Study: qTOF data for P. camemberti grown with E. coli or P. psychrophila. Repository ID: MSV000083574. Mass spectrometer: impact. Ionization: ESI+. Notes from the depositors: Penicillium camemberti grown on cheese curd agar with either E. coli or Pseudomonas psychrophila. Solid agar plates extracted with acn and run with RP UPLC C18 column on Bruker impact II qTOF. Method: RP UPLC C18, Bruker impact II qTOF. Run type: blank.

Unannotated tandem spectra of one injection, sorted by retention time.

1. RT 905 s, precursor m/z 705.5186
strong (>30%): 563.5006 705.5236
medium (5-30%): 564.5063
weak (<5%): 159.1349 175.1291 326.1790 349.2769 389.7401 564.5470 565.5134 665.0081 679.4728 679.9754 702.5010 703.5461

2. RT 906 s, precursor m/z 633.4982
strong (>30%): 633.5045
medium (5-30%): 631.4893
weak (<5%): 101.0957 117.0892 175.1322 233.1730 291.2149 349.2563 426.0292 493.3247 599.4344 630.4363 630.4948 630.5489 630.7609 630.9376 631.4478 631.9432

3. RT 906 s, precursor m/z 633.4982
strong (>30%): 71.0477 71.0847 73.0270 81.0681 85.0991 89.0584 95.0841 102.0665 109.1002 124.0781 133.0870 183.1736 211.2061 355.2834 383.3167 523.4684
medium (5-30%): 83.0858 144.0745

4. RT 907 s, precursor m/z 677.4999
strong (>30%): 157.1211 215.1633 677.4993
medium (5-30%): 99.0790 117.0891 233.1734 264.1801 273.2036 293.2017 293.7008 319.7421 322.2198 331.2435 351.2407 380.2617 409.2832 668.4823 668.9865

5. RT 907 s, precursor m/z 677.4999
strong (>30%): 81.0300 99.0797 117.0899 157.1213
medium (5-30%): 59.0483 73.0270 89.0590 101.0951 102.0666 115.0742 124.0798 133.0854 215.1618 295.1855 371.2388 429.2783 487.3218 545.3616

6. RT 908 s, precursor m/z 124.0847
strong (>30%): 57.9339 64.9274
medium (5-30%): 48.9335 49.9022 65.0280 73.9280 84.0610

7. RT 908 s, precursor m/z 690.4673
strong (>30%): 687.9884 688.4893 690.4659
weak (<5%): 175.1331 687.4576 687.5423 688.1119 688.5818

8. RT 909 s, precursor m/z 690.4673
strong (>30%): 690.4666
medium (5-30%): 99.0801
weak (<5%): 73.0276 80.9471 81.0302 87.0431 89.0585 102.0674 115.0732 117.0903 124.0788 133.0853 144.0766 146.0933 157.1215 177.1112 669.4423 669.9406

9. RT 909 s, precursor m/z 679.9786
strong (>30%): 679.9781
medium (5-30%): 99.0801 157.1211 215.1623 233.1741 235.1592 264.1789 273.2033 293.1996 322.2217 331.2459 351.2414 380.2632 676.9978 677.4995 678.0042
weak (<5%): 101.0958 668.9877

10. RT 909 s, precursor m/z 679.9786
strong (>30%): 81.0305 99.0798 157.1212
medium (5-30%): 59.0487 73.0281 80.0532 89.0591 101.0949 102.0667 115.0743 117.0902 124.0798 146.0920 295.1859 353.2288 371.2401 429.2821 487.3235

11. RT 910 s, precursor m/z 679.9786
strong (>30%): 81.0303 89.0590 99.0792
medium (5-30%): 58.0405 59.0490 73.0271 80.0537 97.0634 102.0659 114.0901 115.0741 117.0901 157.1214 295.1852 353.2271 371.2375 429.2806 487.3219

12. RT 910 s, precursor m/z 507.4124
strong (>30%): 507.4145
medium (5-30%): 338.9684 370.8493 371.7008 374.8875 381.2887 384.9310 440.7924 463.7982 465.0686 467.0582 487.0213 504.3452 504.4451 505.3113 505.3443 505.3941 505.4528

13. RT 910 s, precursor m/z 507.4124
strong (>30%): 507.4135
medium (5-30%): 81.0724 108.0874 145.0985 148.0437 157.0829 182.8956 195.0318 201.0720 224.1160 227.9815 281.1299 282.2730 315.0673 317.8881 378.2198 463.2673 490.4798

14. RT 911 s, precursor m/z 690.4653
strong (>30%): 687.9893 688.4910 690.4672
weak (<5%): 157.1196 175.1326 233.1754 291.2136 679.9774 687.4612

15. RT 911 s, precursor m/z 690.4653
strong (>30%): 690.4665
weak (<5%): 73.0284 80.0533 81.0299 87.0431 89.0584 99.0800 102.0662 115.0738 117.0900 124.0799 133.0850 157.1209 168.1053 352.2309 371.2362 669.4432 669.9431

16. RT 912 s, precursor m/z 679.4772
strong (>30%): 679.4761
medium (5-30%): 99.0794 157.1213 215.1628 264.1788 273.2045 293.2006 322.2212 676.9978 677.4988
weak (<5%): 175.1310 233.1738 322.7223 331.2457 351.2424 380.2631 409.2832 668.4860

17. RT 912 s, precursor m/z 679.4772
strong (>30%): 81.0303 99.0793 115.0745 157.1214
medium (5-30%): 59.0480 73.0278 81.0687 87.0428 89.0586 101.0951 102.0659 117.0898 124.0812 133.0848 295.1874 371.2377 429.2776 677.4744

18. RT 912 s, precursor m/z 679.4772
strong (>30%): 59.0483 73.0270 81.0305 99.0795 115.0741 157.1214
medium (5-30%): 80.0527 81.0689 87.0435 89.0590 114.0907 117.0900 124.0794 133.0844 295.1837 313.1957 371.2362 429.2783

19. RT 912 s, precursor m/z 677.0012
strong (>30%): 157.1215 215.1627 676.9973
medium (5-30%): 99.0793 175.1302 206.1370 233.1725 264.1799 273.2054 291.2149 293.1985 293.7023 322.2198 331.2449 351.2428 380.2649 668.4857 668.9865

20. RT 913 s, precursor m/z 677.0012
strong (>30%): 81.0302 99.0796 117.0899 157.1214
medium (5-30%): 59.0484 73.0275 80.0536 81.0688 87.0444 89.0585 101.0941 102.0661 115.0744 124.0790 144.0750 158.1236 371.2366 429.2791

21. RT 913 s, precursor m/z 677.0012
strong (>30%): 81.0300 89.0591 99.0799 114.0897 115.0736 117.0900 157.1214 353.2247 371.2387 429.2805
medium (5-30%): 59.0485 73.0275 80.0538 81.0687 87.0426 124.0778 295.1855 313.1948

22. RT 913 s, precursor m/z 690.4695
strong (>30%): 687.9885 688.4911 690.4670
weak (<5%): 233.1739 657.4791

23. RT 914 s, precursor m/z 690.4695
strong (>30%): 690.4667
medium (5-30%): 73.0281 87.0439 89.0602 99.0794 102.0661 669.4435 669.9457
weak (<5%): 58.0406 59.0481 80.0536 81.0303 114.0902 117.0894 124.0793 133.0850 396.2586 670.4536

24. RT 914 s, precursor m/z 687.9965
strong (>30%): 80.0532 81.0299 89.0589 99.0796 102.0664 117.0899 124.0795 146.0927 157.1212
medium (5-30%): 59.0487 73.0271 80.9468 87.0432 114.0905 115.0747 133.0836 177.1122 669.4449

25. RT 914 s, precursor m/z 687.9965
strong (>30%): 73.0272 80.0538 81.0305 89.0589 99.0795 102.0669 115.0752 124.0790 133.0844 669.4445 669.9480
medium (5-30%): 59.0486 81.0686 87.0436 114.0900 117.0895 146.0921 371.2357

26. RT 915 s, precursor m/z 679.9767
strong (>30%): 679.9773
medium (5-30%): 99.0794 157.1209 175.1320 215.1625 264.1798 273.2041 293.1997 322.2197 322.7228 351.2433 668.9833 676.9968 677.4972 678.0016
weak (<5%): 235.1580 380.2615 668.4857

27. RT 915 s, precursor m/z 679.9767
strong (>30%): 81.0302 99.0796 115.0748 157.1212
medium (5-30%): 59.0483 73.0276 80.0531 87.0430 89.0582 101.0953 102.0662 117.0907 124.0790 146.0914 295.1866 371.2391 429.2799 677.4757

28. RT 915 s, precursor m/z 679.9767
strong (>30%): 59.0490 80.0539 81.0305 81.0689 87.0432 89.0590 99.0796 115.0749 157.1216 371.2377 429.2791
medium (5-30%): 58.0406 70.0637 73.0273 102.0665 124.0807 295.1843 487.3232

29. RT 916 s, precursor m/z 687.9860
strong (>30%): 687.9890
medium (5-30%): 685.5149 686.0140
weak (<5%): 175.1329 233.1742 244.1637 291.2167 349.2559 407.2940 508.5817 529.3293 552.4611 679.4764 684.5186 685.4656 685.8151 686.0624 686.4705

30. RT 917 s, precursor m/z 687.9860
strong (>30%): 58.0406 70.0645 73.0270 87.0431 89.0589 99.0794 102.0668 114.0899 115.0745 117.0900 133.0853 669.4414 669.9509
medium (5-30%): 81.0296 81.0688 146.0929 157.1212 670.4413

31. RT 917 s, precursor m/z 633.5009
strong (>30%): 633.5029
medium (5-30%): 631.4889
weak (<5%): 117.0914 175.1301 233.1730 273.1865 327.7273 431.4662 434.7963 448.0992 465.3060 514.7241 523.3760 559.6196 604.0268 617.0837 630.4361 630.9407

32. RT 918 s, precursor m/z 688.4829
strong (>30%): 688.4895
medium (5-30%): 685.5109 686.0099
weak (<5%): 117.0891 175.1310 177.1130 233.1742 291.2127 349.2587 406.2740 408.2985 482.3756 482.9212 679.4765 685.4652 686.4697 686.5212 686.9315

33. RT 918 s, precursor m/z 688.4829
strong (>30%): 73.0280 80.0532 81.0304 89.0585 99.0795 102.0672 117.0904 157.1219
medium (5-30%): 59.0488 87.0424 114.0902 115.0749 124.0795 133.0842 146.0925 177.1115 371.2414 669.4454

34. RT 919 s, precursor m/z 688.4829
strong (>30%): 73.0275 80.0535 81.0302 87.0429 89.0587 99.0795 102.0660 114.0908 115.0734 124.0781 133.0845 669.4453 669.9453 670.4460
medium (5-30%): 70.0647 81.0690 95.0831 679.4502

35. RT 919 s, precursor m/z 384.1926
strong (>30%): 384.1903
medium (5-30%): 107.9668 239.2284
weak (<5%): 124.1275 162.9043 184.1733 222.8936 250.1708 251.1084 298.8367 299.9369 300.2250 317.9042 322.8670 323.2359 338.3423 344.9557 346.2417

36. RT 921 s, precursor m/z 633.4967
strong (>30%): 633.5026
medium (5-30%): 631.4869
weak (<5%): 117.0901 175.1335 190.1157 199.1348 233.1732 349.7556 374.8068 466.3376 495.4380 540.0491 630.4226 630.4558 630.4844 630.5533 630.7682 630.9435

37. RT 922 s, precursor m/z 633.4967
strong (>30%): 71.0483 71.0841 73.0269 80.0534 81.0689 85.1006 87.0425 89.0584 95.0849 97.1002 109.1002 117.0909 124.0791 133.0854 211.2053 355.2816 383.3157 633.5021

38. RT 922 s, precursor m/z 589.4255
strong (>30%): 589.4230
medium (5-30%): 175.1300
weak (<5%): 102.0600 117.0896 233.1748 254.1419 301.8377 322.7174 338.8774 345.6990 388.7205 441.3057 452.1678 554.0482 579.7556 586.0876 587.3605 587.7327

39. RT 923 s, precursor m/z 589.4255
strong (>30%): 589.4275
medium (5-30%): 58.0406 72.0487 73.0278 80.0533 80.9470 83.0846 85.0683 85.1006 87.0433 89.0585 95.0914 102.0661 124.0818 176.1268 365.3417 393.2014 439.2437

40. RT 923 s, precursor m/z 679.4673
strong (>30%): 59.0488 73.0278 81.0304 89.0587 99.0793 102.0670 115.0740 117.0900 157.1209 371.2361 429.2789
medium (5-30%): 58.0402 80.0530 81.0695 114.0914 124.0789 295.1866 487.3168

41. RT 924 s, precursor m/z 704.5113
strong (>30%): 704.5189
medium (5-30%): 563.4999
weak (<5%): 101.0951 117.0896 175.1315 233.1727 234.1755 428.2788 541.3669 564.5031 590.7204 679.4742 701.1951 701.4843 702.0176 702.1305 702.4869 702.6378

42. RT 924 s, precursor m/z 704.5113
strong (>30%): 95.0848 563.4993 564.5033
medium (5-30%): 69.0688 71.0848 81.0696 83.0849 85.0995 89.0588 97.0997 102.0661 109.1002 121.0996 123.1171 133.0837 239.2352 294.2771 565.5057

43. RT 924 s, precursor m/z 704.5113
strong (>30%): 67.0535 69.0689 71.0842 73.0272 81.0689 83.0841 85.1006 89.0577 93.0683 95.0844 97.1001 109.1009 121.1005 294.2781
medium (5-30%): 107.0843 114.0904 135.1151 313.2707

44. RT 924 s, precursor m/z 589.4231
strong (>30%): 589.4257
medium (5-30%): 206.1378 291.2114 587.4955
weak (<5%): 101.0958 166.1269 212.1388 250.1775 262.1941 278.8341 289.7311 353.2637 392.2352 409.9340 439.2800 456.8624 508.5356 587.8922

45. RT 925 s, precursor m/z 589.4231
strong (>30%): 589.4265
medium (5-30%): 73.0300 107.9639 115.0736 117.0893 238.1051 479.1761
weak (<5%): 59.0637 70.0630 81.0696 99.0804 124.0731 184.9636 262.1304 308.1969 313.2680 316.2059 396.2632

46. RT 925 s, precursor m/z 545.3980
strong (>30%): 545.3997
weak (<5%): 117.0883 143.1044 175.1335 244.1657 265.9529 267.1915 287.1896 340.1935 345.2394 363.0255 371.2393 414.4338 528.2092 531.2648 542.4505 543.4137 543.4609

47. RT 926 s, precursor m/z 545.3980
strong (>30%): 545.3989
medium (5-30%): 81.0305 87.0407 90.9755 119.0821 129.9903 164.9940 167.0805 177.1643 210.9146 215.9361 241.8713 267.9535 270.2414 315.1610 327.2750 349.1794 442.3278

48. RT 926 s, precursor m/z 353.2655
strong (>30%): 353.2633
weak (<5%): 138.0565 227.1227 227.2607 230.1344 239.2345 250.1415 264.8275 269.8737 310.6686 312.2846 312.8698 313.1955 328.8775 333.2568 351.1831 351.2505 351.2724

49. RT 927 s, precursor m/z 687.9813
strong (>30%): 687.9880
medium (5-30%): 685.5144 686.0125
weak (<5%): 101.0951 117.0899 175.1315 233.1729 349.2563 409.2522 439.0415 465.3332 550.7312 586.3713 679.9706 684.5151 684.9272 685.5875 686.4716

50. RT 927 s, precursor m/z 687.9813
strong (>30%): 73.0266 80.0528 81.0301 87.0426 89.0583 99.0796 102.0663 117.0906 124.0797 133.0850 157.1215 177.1100
medium (5-30%): 59.0473 81.0685 115.0746 132.1007 144.0742 146.0932

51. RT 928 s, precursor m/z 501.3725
strong (>30%): 67.0535 140.8929 256.1117 260.8564 501.3748
medium (5-30%): 125.0034 129.0787 130.0471 157.0912 174.0136 186.0524 226.0264 232.0842 251.8520 257.1390 281.7901 305.1544 318.9005

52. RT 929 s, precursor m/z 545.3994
strong (>30%): 545.3961
medium (5-30%): 73.0279 81.0296 85.0229 87.0543 93.0694 133.0796 160.9846 181.0945 184.8838 201.9707 203.1005 213.1654 247.0475 255.8649 306.7899 349.1843 431.0260

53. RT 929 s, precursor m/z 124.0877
strong (>30%): 124.0861
medium (5-30%): 115.9631 116.9710
weak (<5%): 57.9342 81.0679 83.0575 83.0689 83.9368 84.0423 84.0622 84.9444 84.9602 90.9450 96.0431 98.9600 106.0653 107.0580 109.0363

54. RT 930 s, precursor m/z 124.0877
strong (>30%): 57.9356
medium (5-30%): 64.9281 67.0282 67.0401 80.0495 82.0505 83.0608 83.9391 95.0594 101.9464 116.9690

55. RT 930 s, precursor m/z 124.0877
strong (>30%): 57.9341 63.9300 64.9262
medium (5-30%): 67.9361 80.0499

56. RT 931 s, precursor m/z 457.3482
strong (>30%): 457.3469
medium (5-30%): 121.1011 184.8875 261.1319 333.0179
weak (<5%): 59.9360 114.9566 127.0826 133.0891 137.0314 144.9530 155.0084 175.0149 210.9868 220.0004 246.1939 262.1458 314.8808

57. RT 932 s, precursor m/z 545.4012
strong (>30%): 545.3994
weak (<5%): 85.0655 143.1039 186.1216 255.1861 273.1859 287.2108 325.8830 331.2197 374.8767 406.2346 417.2631 505.6572 510.9551 516.6811 542.3677 542.3928 543.3779

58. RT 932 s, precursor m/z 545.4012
strong (>30%): 545.4003
medium (5-30%): 57.0333 59.0603 67.0525 71.0476 81.0289 85.0625 89.0568 143.9793 146.9970 149.1306 224.1883 227.1229 248.0914 298.9734 349.1740 389.2673 447.3098

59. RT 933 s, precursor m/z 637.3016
strong (>30%): 637.3016
medium (5-30%): 634.5061
weak (<5%): 175.1327 233.1741 495.4405 581.2377 633.5031 635.5086 635.7746

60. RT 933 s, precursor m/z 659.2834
strong (>30%): 659.2835
medium (5-30%): 657.5016
weak (<5%): 117.0891 175.1318 233.1703 323.2040 356.0775 407.2967 412.7734 421.2707 467.2817 482.8625 523.3731 546.9924 656.3327 656.5847 657.1188 657.6592
